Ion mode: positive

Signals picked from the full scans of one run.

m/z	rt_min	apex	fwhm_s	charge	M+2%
102.0	4.70	2.2e2	1	-	-
103.9	4.70	1.0e2	1	-	-
105.9	4.70	2.6e2	1	-	-
70.0	4.70	2.4e2	1	-	-
60.1	4.70	2.1e2	1	-	-
59.1	4.70	8.8e2	4	-	-
63.9	4.70	2.5e2	2	-	-
132.9	4.71	7.5e2	2	-	-
27.1	4.71	1.3e3	4	-	-
41.1	4.72	7.5e2	3	-	-
176.9	4.72	2.3e2	1	-	-
118.1	4.72	2.2e2	1	-	-
131.2	4.72	2.1e2	1	-	-
50.9	4.72	3.4e2	2	-	-
103.1	4.72	3.2e2	1	-	-
55.9	4.72	2.8e2	1	-	-
78.1	4.72	2.4e2	2	-	-
134.0	4.72	2.1e2	2	-	-
52.0	4.72	1.1e2	2	-	-
146.9	4.72	2.3e2	2	-	-
115.0	4.73	2.2e2	2	-	-
74.0	4.73	1.1e2	1	-	-
105.1	4.73	2.3e2	1	-	-
50.0	4.73	2.2e2	2	-	-
64.9	4.73	1.4e2	3	-	-
74.0	4.74	1.1e2	1	-	-
66.0	4.74	1.4e2	1	-	-
89.1	4.74	9.4e2	4	-	-
33.0	4.74	2.2e2	1	-	-
80.9	4.74	1.5e2	1	-	-
70.9	4.75	3.9e2	1	-	-
38.1	4.75	1.7e2	1	-	-
66.9	4.75	1.4e2	2	-	-
76.9	4.76	2.9e2	1	-	-
105.0	4.76	2.0e2	2	-	-
85.9	4.76	2.0e2	1	-	-
117.0	4.76	3.9e2	2	-	-
70.0	4.76	2.0e2	3	-	-
83.0	4.76	2.0e2	2	-	-
91.1	4.77	2.7e2	3	-	-
51.1	4.77	2.6e2	1	-	-
79.0	4.77	2.2e2	3	-	-
176.9	4.77	2.4e2	3	-	-
26.0	4.78	5.0e2	3	-	-
34.0	4.78	2.5e2	5	-	-
98.9	4.78	1.7e2	2	-	-
33.0	4.78	1.3e2	1	-	-
75.0	4.78	3.2e2	3	-	-
114.9	4.78	2.3e2	4	-	-
50.1	4.78	1.3e2	2	-	-
27.1	4.79	1.5e3	1	-	-
133.0	4.79	5.7e2	2	-	-
88.1	4.79	4.5e2	1	-	-
143.0	4.79	1.9e2	1	-	-
76.0	4.80	3.2e2	2	-	-
100.1	4.80	2.5e2	1	-	-
71.0	4.80	4.6e2	1	-	-
79.0	4.81	2.8e2	1	-	-
57.0	4.81	3.7e2	6	-	-
81.0	4.81	1.6e2	2	-	-
131.1	4.81	3.5e2	2	-	-
101.1	4.82	2.8e2	3	-	-
86.0	4.82	2.4e2	1	-	-
58.1	4.82	5.8e2	1	-	-
74.0	4.82	1.5e2	1	-	-
55.0	4.83	4.8e2	3	-	-
88.0	4.83	5.3e2	1	-	-
98.9	4.83	2.5e2	1	-	-
56.1	4.83	2.0e2	3	-	-
98.0	4.84	1.8e2	1	-	-
34.0	4.84	2.4e2	2	-	-
101.1	4.85	2.5e2	1	-	-
73.0	4.86	1.0e3	10	-	-
85.8	4.86	2.0e2	1	-	-
104.9	4.86	1.9e2	1	-	-
118.0	4.87	6.6e1	1	-	-
133.1	4.87	6.6e2	4	-	-
77.0	4.87	1.6e2	2	-	-
91.1	4.88	1.7e2	4	-	-
104.0	4.88	1.6e2	2	-	-
114.8	4.88	1.5e2	2	-	-
65.0	4.88	1.1e2	2	-	-
75.0	4.88	3.7e2	1	-	-
69.9	4.88	1.0e2	1	-	-
41.0	4.89	5.4e2	2	-	-
25.9	4.89	3.7e2	4	-	-
69.0	4.89	3.2e2	1	-	-
55.9	4.89	1.9e2	2	-	-
49.9	4.90	1.8e2	1	-	-
131.1	4.90	2.4e2	3	-	-
59.9	4.90	1.6e2	1	-	-
74.2	4.90	1.6e2	2	-	-
55.1	4.91	3.6e2	2	-	-
54.0	4.91	1.9e2	1	-	-
132.9	4.91	4.8e2	5	-	-
39.0	4.91	4.1e2	1	-	-
85.9	4.91	2.4e2	1	-	-
26.9	4.91	1.2e3	2	-	-
46.1	4.91	3.9e2	1	-	-
58.0	4.92	6.7e2	11	-	-
57.0	4.92	5.8e2	1	-	-
41.0	4.92	7.4e2	2	-	-
177.1	4.92	1.7e2	2	-	-
88.0	4.92	4.9e2	1	-	-
130.9	4.92	2.2e2	1	-	-
146.9	4.93	2.3e2	1	-	-
31.0	4.93	1.2e3	2	-	-
72.0	4.94	5.4e2	2	-	-
117.1	4.94	2.4e2	2	-	-
70.1	4.94	2.1e2	2	-	-
69.8	4.94	2.7e2	1	-	-
115.0	4.94	2.4e2	1	-	-
76.8	4.94	2.0e2	2	-	-
55.0	4.95	4.2e2	1	-	-
57.0	4.95	4.2e2	2	-	-
70.9	4.95	3.6e2	1	-	-
133.1	4.96	5.7e2	1	-	-
51.1	4.96	2.8e2	1	-	-
88.9	4.97	1.0e3	4	-	-
57.8	4.97	6.6e2	1	-	-
100.9	4.97	2.8e2	1	-	-
65.1	4.97	2.3e2	1	-	-
27.2	4.97	1.3e3	12	-	-
102.9	4.97	4.3e2	3	-	-
71.2	4.97	2.8e2	2	-	-
86.0	4.98	2.0e2	1	-	-
101.7	4.98	1.8e2	1	-	-
56.0	4.99	2.4e2	1	-	-
39.1	5.00	4.0e2	4	-	-
72.0	5.00	5.7e2	2	-	-
70.9	5.00	4.6e2	1	-	-
49.9	5.00	1.6e2	1	-	-
85.8	5.01	1.4e2	1	-	-
99.2	5.01	1.6e2	3	-	-
91.0	5.01	1.8e2	5	-	-
177.1	5.02	2.6e2	1	-	-
33.9	5.02	2.2e2	1	-	-
87.1	5.02	5.5e2	3	-	-
67.1	5.02	2.5e2	2	-	-
86.0	5.03	3.2e2	1	-	-
101.0	5.03	2.5e2	2	-	-
78.9	5.03	1.6e2	3	-	-
90.2	5.03	1.3e2	1	-	-
129.1	5.03	1.0e2	1	-	-
176.7	5.03	1.0e2	1	-	-
76.9	5.04	1.7e2	1	-	-
105.1	5.04	2.8e2	1	-	-
30.1	5.05	3.8e2	2	-	-
68.9	5.05	2.8e2	1	-	-
175.1	5.05	1.0e2	1	-	-
26.0	5.06	5.2e2	2	-	-
46.0	5.06	2.1e2	1	-	-
